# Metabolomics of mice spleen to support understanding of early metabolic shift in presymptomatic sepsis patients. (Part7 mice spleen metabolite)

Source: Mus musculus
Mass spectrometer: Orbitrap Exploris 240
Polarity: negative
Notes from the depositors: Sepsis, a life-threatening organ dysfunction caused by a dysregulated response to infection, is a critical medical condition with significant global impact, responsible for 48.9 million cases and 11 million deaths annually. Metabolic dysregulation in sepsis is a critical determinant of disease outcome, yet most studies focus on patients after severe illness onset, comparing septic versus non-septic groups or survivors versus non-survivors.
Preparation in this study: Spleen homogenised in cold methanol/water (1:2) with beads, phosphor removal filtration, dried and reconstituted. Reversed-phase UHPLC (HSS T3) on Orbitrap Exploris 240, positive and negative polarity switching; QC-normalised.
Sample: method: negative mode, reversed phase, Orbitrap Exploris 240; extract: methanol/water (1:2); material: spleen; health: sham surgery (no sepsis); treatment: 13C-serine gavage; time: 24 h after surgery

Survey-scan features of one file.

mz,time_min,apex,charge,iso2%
562.214,6.20,7.9e4,-,-
484.197,6.20,7.6e4,-,-
620.133,6.20,7.0e4,-,-
340.146,6.20,6.8e4,-,-
433.032,6.20,5.5e4,-,-
400.013,6.20,5.3e4,-,-
348.178,6.20,5.1e4,-,-
464.969,6.20,4.1e4,-,-
337.034,6.20,4.0e4,-,-
386.155,6.22,1.8e5,-,-
316.152,6.22,1.2e5,-,-
129.056,6.22,1.0e5,-,-
392.183,6.22,1.0e5,-,-
514.214,6.22,5.5e4,-,-
601.766,6.22,4.1e4,-,-
747.370,6.23,6.1e4,-,-
423.202,6.24,1.4e5,-,-
331.141,6.24,1.2e5,-,-
450.221,6.24,9.5e4,-,-
387.225,6.24,6.2e4,-,-
782.400,6.24,5.0e4,-,-
425.199,6.24,4.9e4,-,-
450.150,6.24,4.5e4,-,-
261.128,6.25,2.2e5,-,-
322.141,6.25,9.7e4,-,-
790.389,6.25,6.7e4,-,-
406.050,6.25,6.4e4,-,-
396.022,6.25,4.3e4,-,-
387.189,6.26,1.3e5,-,-
308.139,6.26,4.9e4,-,-
366.180,6.26,3.7e4,-,-
805.925,6.27,1.7e5,2,-
814.350,6.27,1.4e5,-,-
538.300,6.27,8.5e4,-,-
163.847,6.27,3.8e4,-,-
777.860,6.28,5.9e4,-,-
164.072,6.28,3.8e4,-,-
311.943,6.29,1.3e5,-,-
874.408,6.29,7.2e4,-,-
301.914,6.29,6.0e4,-,-
358.198,6.29,5.8e4,-,-
273.146,6.30,1.4e5,-,-
775.319,6.30,1.0e5,-,-
83.208,6.30,8.6e4,-,-
414.185,6.30,5.1e4,-,-
759.349,6.30,4.7e4,-,-
300.193,6.32,1.5e5,-,-
442.066,6.32,1.2e5,-,-
377.027,6.32,8.9e4,-,-
346.198,6.32,5.9e4,-,-
358.015,6.32,5.8e4,-,-
336.170,6.32,5.2e4,-,-
342.058,6.32,4.7e4,-,-
512.230,6.33,2.1e5,-,-
372.083,6.33,2.0e5,-,-
513.238,6.33,2.0e5,-,-
397.068,6.33,1.9e5,-,-
357.025,6.33,1.9e5,-,-
365.130,6.33,1.7e5,-,-
345.125,6.33,1.7e5,-,-
475.011,6.33,1.6e5,-,-
230.153,6.33,1.5e5,-,-
370.084,6.33,1.5e5,-,-
387.055,6.33,1.4e5,-,-
318.044,6.33,1.4e5,-,-
321.049,6.33,1.1e5,-,-
265.133,6.33,1.1e5,-,-
362.054,6.33,1.1e5,-,-
185.166,6.33,1.1e5,-,-
571.214,6.33,8.6e4,1,-
314.134,6.33,7.9e4,-,-
546.212,6.33,7.9e4,-,-
626.223,6.33,7.1e4,-,-
359.114,6.33,6.8e4,-,-
333.076,6.33,6.5e4,-,-
464.982,6.33,6.2e4,-,-
273.163,6.33,5.7e4,-,-
358.083,6.33,5.7e4,-,-
433.044,6.33,5.5e4,-,-
542.999,6.33,5.3e4,-,-
465.055,6.33,5.1e4,-,-
274.120,6.33,5.0e4,-,-
432.037,6.33,4.9e4,-,-
382.047,6.33,4.9e4,-,-
363.135,6.33,4.4e4,-,-
415.220,6.33,4.4e4,-,-
255.152,6.33,4.4e4,-,-
427.101,6.33,4.3e4,-,-
434.203,6.33,4.3e4,-,-
727.336,6.34,2.6e5,2,-
293.151,6.34,2.3e5,-,-
741.896,6.34,2.2e5,-,-
596.306,6.34,1.4e5,-,-
492.197,6.34,1.3e5,-,-
480.208,6.34,9.0e4,-,-
458.299,6.34,5.6e4,-,-
438.073,6.34,3.7e4,-,-
834.402,6.35,1.6e5,2,-
859.444,6.35,8.9e4,2,-
290.115,6.36,1.8e5,-,-
